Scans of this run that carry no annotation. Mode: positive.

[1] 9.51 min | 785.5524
79.0557/11, 167.1046/7, 173.1503/7, 319.1869/8
345.2042/8, 355.0632/8, 363.1771/7, 401.2238/9
475.2708/8, 485.2873/9, 501.2790/46, 502.2892/19
503.2962/11, 504.3027/8, 505.3451/7, 645.4813/7
783.5465/24, 785.5507/100

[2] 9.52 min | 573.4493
121.0565/2, 181.0859/3, 197.0911/3, 227.2008/9
233.1144/100, 234.1178/14, 251.1291/6, 261.1474/12
262.1533/3, 263.1601/16, 264.1655/3, 287.1657/3
291.1372/2, 291.1937/32, 292.1957/6, 347.2681/3
501.3920/3, 573.4448/32

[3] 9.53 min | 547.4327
95.0867/3, 121.0705/3, 191.1040/3, 194.1193/3
247.1603/2, 261.1829/5, 263.1615/100, 264.1651/31
265.1625/3, 285.0651/3, 303.7986/3, 369.2214/3
544.4048/5, 545.4331/6, 547.4342/23

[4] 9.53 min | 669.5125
123.0453/8, 151.1130/9, 175.1129/9, 179.1057/8
275.1507/8, 279.1915/11, 293.1734/10, 333.1652/13
343.1954/9, 357.2026/9, 385.2354/100, 386.2355/24
387.2302/9, 389.2328/24, 667.4442/34, 667.4895/15
667.7832/20, 669.5065/54

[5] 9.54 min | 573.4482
104.0057/5, 119.0840/5, 120.0943/6, 124.0858/6
193.0913/5, 197.0883/6, 227.1990/17, 233.1146/100
234.1158/22, 251.1284/10, 261.1466/27, 263.1630/47
264.1607/10, 291.1936/81, 292.1986/20, 352.1803/6
571.4327/8, 573.4479/61

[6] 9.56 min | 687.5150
233.1734/8, 283.2664/8, 291.1588/8, 347.2182/8
361.1996/13, 361.2343/10, 377.2285/21, 379.2339/8
385.2450/7, 391.2459/19, 401.2288/33, 403.2462/100
404.2501/43, 684.4861/19, 685.3672/9, 685.4374/13
685.5019/48, 687.5125/69

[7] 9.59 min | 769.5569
235.1700/16, 255.2316/53, 262.2562/15, 269.2488/12
283.2623/21, 284.2639/12, 401.2227/20, 445.2823/12
483.2752/12, 485.2897/100, 486.2953/13, 487.3035/40
488.3037/21, 501.2806/14, 501.3909/15, 509.3911/12
767.5383/49, 769.5586/90

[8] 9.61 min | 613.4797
151.1143/9, 152.1164/8, 179.1109/6, 193.1227/7
275.1269/6, 301.1776/100, 302.1784/24, 303.1855/5
305.1686/7, 317.1722/6, 319.1862/10, 327.1856/7
329.2101/26, 330.2162/8, 331.2248/6, 333.2010/11
611.3810/8, 613.4794/34

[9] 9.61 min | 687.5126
207.1331/8, 217.1198/9, 345.2059/13, 361.2340/12
362.2321/9, 377.2326/15, 387.2137/8, 389.2319/9
399.2146/14, 400.2217/9, 401.2305/71, 402.2300/14
403.2447/100, 404.2494/34, 417.3363/8, 685.4453/14
685.4993/71, 687.5146/88

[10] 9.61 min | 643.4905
179.1075/6, 193.1254/6, 256.2350/6, 277.1790/6
281.2477/13, 283.2645/6, 317.1730/100, 318.1756/17
319.1756/6, 330.1754/5, 331.1918/7, 333.2018/7
358.2093/5, 359.2190/9, 359.2516/7, 361.2318/9
641.4799/8, 643.4883/25

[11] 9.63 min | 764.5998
151.1118/32, 153.0919/18, 183.1021/21, 209.1174/27
223.1315/30, 255.2281/24, 267.1599/31, 283.2635/38
289.1775/17, 351.2192/20, 363.2165/22, 409.2733/20
427.2829/20, 428.2889/18, 445.2938/100, 446.2971/18
761.5811/22, 762.5767/23

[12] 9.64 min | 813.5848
149.1041/11, 179.1069/14, 233.1734/12, 283.2664/19
319.1858/11, 345.2075/22, 387.2132/16, 443.3578/12
499.2654/31, 501.2795/29, 503.3042/11, 527.3311/18
529.3070/18, 529.3477/11, 531.3693/13, 657.5045/14
811.5864/34, 813.5865/100

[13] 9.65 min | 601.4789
95.0866/3, 125.0949/3, 145.1057/4, 179.1482/3
199.0866/3, 261.1470/100, 262.1499/19, 263.1539/6
281.2502/3, 289.1769/4, 293.1883/3, 315.2003/4
319.1871/3, 343.2232/10, 347.2202/7, 599.4663/4
599.5309/4, 601.4785/36

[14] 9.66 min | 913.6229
89.0605/5, 133.0848/5, 193.1206/5, 255.2311/8
269.2500/5, 283.2634/100, 284.2659/32, 368.4286/5
429.2712/5, 627.3871/5, 629.3997/10, 631.4211/10
632.4297/5, 713.5394/7, 909.6556/7, 910.6456/5
910.7180/6, 911.6533/30

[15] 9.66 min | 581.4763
83.0463/6, 101.0697/6, 143.1119/6, 165.0490/11
165.0976/7, 176.1489/7, 191.1012/7, 192.1101/6
203.1052/9, 211.1064/6, 295.2925/9, 307.1329/7
409.2051/6, 416.4052/6, 538.6088/7, 578.6652/7
579.6865/10, 581.4742/100

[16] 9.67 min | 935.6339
105.0706/4, 133.0865/13, 177.1122/6, 187.1494/5
255.1777/4, 255.2377/5, 283.2621/100, 284.2675/22
311.2960/9, 417.3281/4, 437.2379/4, 543.3893/5
587.4144/5, 850.0430/4, 931.6795/8, 932.6809/11
933.6953/5, 935.6422/4

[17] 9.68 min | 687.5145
283.2602/8, 345.2031/14, 346.2143/5, 361.1913/8
361.2299/6, 375.2134/7, 400.2184/9, 401.2283/13
402.2370/5, 403.2452/100, 404.2496/27, 405.2517/8
429.2607/6, 431.2799/8, 684.4897/16, 685.4440/10
685.5032/19, 687.5132/67

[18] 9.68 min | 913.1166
95.0497/4, 177.1133/4, 255.2326/11, 269.2460/4
283.2628/100, 284.2666/26, 311.2954/4, 345.2027/4
481.2655/6, 525.2896/4, 543.3845/5, 629.4023/6
631.4139/5, 632.4195/4, 687.5176/4, 904.6011/4
909.6536/4, 910.6390/6

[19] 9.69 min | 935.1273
133.0867/8, 135.0779/5, 177.1151/8, 199.0935/5
255.2322/6, 283.2627/100, 284.2675/20, 331.1769/6
375.2018/4, 437.2335/6, 481.2628/5, 525.2875/8
688.5069/5, 828.0400/5, 850.0546/4, 931.6774/26
932.6905/14, 935.1189/7

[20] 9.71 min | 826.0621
133.0862/15, 163.0764/17, 217.1613/14, 233.1210/15
255.2306/87, 269.2481/27, 283.2633/100, 284.2625/24
305.1692/14, 333.1702/10, 361.2029/11, 401.2294/10
459.2707/12, 503.2947/10, 541.3080/10, 543.3271/10
823.5909/20, 823.6309/21

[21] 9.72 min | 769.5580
167.1078/7, 233.1170/7, 251.1621/9, 401.2207/8
446.2971/8, 459.2827/6, 483.2654/8, 484.2740/8
485.2865/89, 486.2905/46, 487.2985/14, 501.3830/7
513.3167/11, 514.3176/6, 613.4849/7, 766.5630/7
767.5468/20, 769.5554/100

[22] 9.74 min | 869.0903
89.0587/4, 133.0879/6, 167.1097/5, 177.0948/4
177.1146/3, 205.1251/4, 225.1098/4, 249.1835/4
255.2332/15, 256.2327/5, 269.2499/5, 281.1546/5
283.2624/100, 284.2676/15, 285.2720/4, 541.4269/4
615.4310/4, 727.4749/4

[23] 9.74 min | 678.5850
107.0847/13, 115.0781/15, 167.0938/15, 177.1114/16
183.1022/16, 203.1295/15, 227.2021/17, 255.2310/100
256.2359/12, 269.2450/27, 283.2635/81, 284.2646/28
297.2753/13, 363.2125/20, 391.2334/14, 675.5131/40
676.4618/14, 676.5209/31

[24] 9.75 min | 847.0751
167.1080/8, 175.1354/7, 189.1609/6, 199.0968/7
209.1186/7, 255.2323/8, 283.2620/100, 284.2671/19
285.2690/7, 291.2228/7, 311.2951/7, 349.1865/6
375.1930/9, 419.2332/7, 419.2626/7, 687.5045/6
843.6152/17, 844.6113/12

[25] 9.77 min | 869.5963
151.1136/5, 255.2345/7, 281.2471/5, 283.1769/5
283.2625/100, 284.2661/14, 291.1980/5, 343.2273/5
387.2458/5, 437.2292/7, 529.3361/5, 585.3406/8
613.4017/5, 613.4509/7, 615.4260/6, 631.4388/5
866.6013/5, 867.6159/16

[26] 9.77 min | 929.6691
191.1017/19, 283.2660/26, 334.2419/13, 345.2022/14
404.2504/14, 429.2538/15, 529.3125/13, 545.4187/14
643.4800/13, 645.3982/27, 703.5121/15, 713.5261/22
813.5898/13, 849.5464/15, 926.6337/18, 926.6838/16
927.6530/67, 929.6660/100

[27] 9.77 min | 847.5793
113.0596/6, 133.0871/8, 149.0964/7, 183.1032/6
207.1005/9, 219.1736/6, 239.2406/6, 255.2318/8
283.2633/100, 284.2657/22, 311.2969/6, 368.4236/7
511.3412/6, 588.4164/5, 843.5830/10, 843.6218/15
844.6265/12, 845.6055/22

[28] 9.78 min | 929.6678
123.0398/10, 163.1102/9, 179.1028/8, 233.1185/11
319.1544/9, 319.1844/10, 351.2098/10, 375.2158/8
403.2438/14, 429.2561/10, 443.2787/8, 463.2617/11
645.3958/15, 813.5853/11, 925.6554/12, 926.6523/18
927.6580/53, 929.6680/100

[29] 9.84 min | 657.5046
233.0303/4, 236.1781/4, 281.2451/4, 310.2782/4
317.1720/100, 318.1741/23, 319.1797/7, 345.2019/11
347.2204/7, 361.2344/11, 371.2192/4, 373.2362/8
374.2361/4, 375.2458/5, 587.4617/11, 588.4650/4
655.4878/10, 657.5052/24

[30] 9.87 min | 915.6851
123.0982/9, 249.1781/9, 311.2973/9, 351.2199/10
403.2462/11, 605.4365/12, 615.4265/10, 629.4031/16
630.4040/14, 631.4125/23, 632.4168/11, 687.5048/9
851.0327/9, 855.6251/12, 911.6398/11, 912.6547/32
913.6657/100, 915.6823/94

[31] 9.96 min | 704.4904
90.9763/8, 100.0035/6, 117.0908/7, 158.9654/26
163.1154/5, 185.8902/6, 200.9512/5, 226.9512/100
227.9557/5, 238.9039/6, 284.2790/5, 294.9381/6
333.1313/5, 362.9235/16, 430.8768/5, 430.9144/8
458.0595/6, 685.4269/5

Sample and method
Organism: Homo sapiens
Mass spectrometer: maXis
Study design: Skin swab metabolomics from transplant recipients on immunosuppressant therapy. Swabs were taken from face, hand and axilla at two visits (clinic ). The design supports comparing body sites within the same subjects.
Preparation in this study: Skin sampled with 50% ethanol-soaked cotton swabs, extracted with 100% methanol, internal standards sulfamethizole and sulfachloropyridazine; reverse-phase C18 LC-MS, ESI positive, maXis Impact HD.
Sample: method: reverse phase C18, ESI positive, maXis Impact HD; treatment: immunosuppressant therapy after organ transplant; side: Right; material: face skin swab; clinical group: transplant recipients, chronic illness; time: lab visit; extract: methanol 100%
Study: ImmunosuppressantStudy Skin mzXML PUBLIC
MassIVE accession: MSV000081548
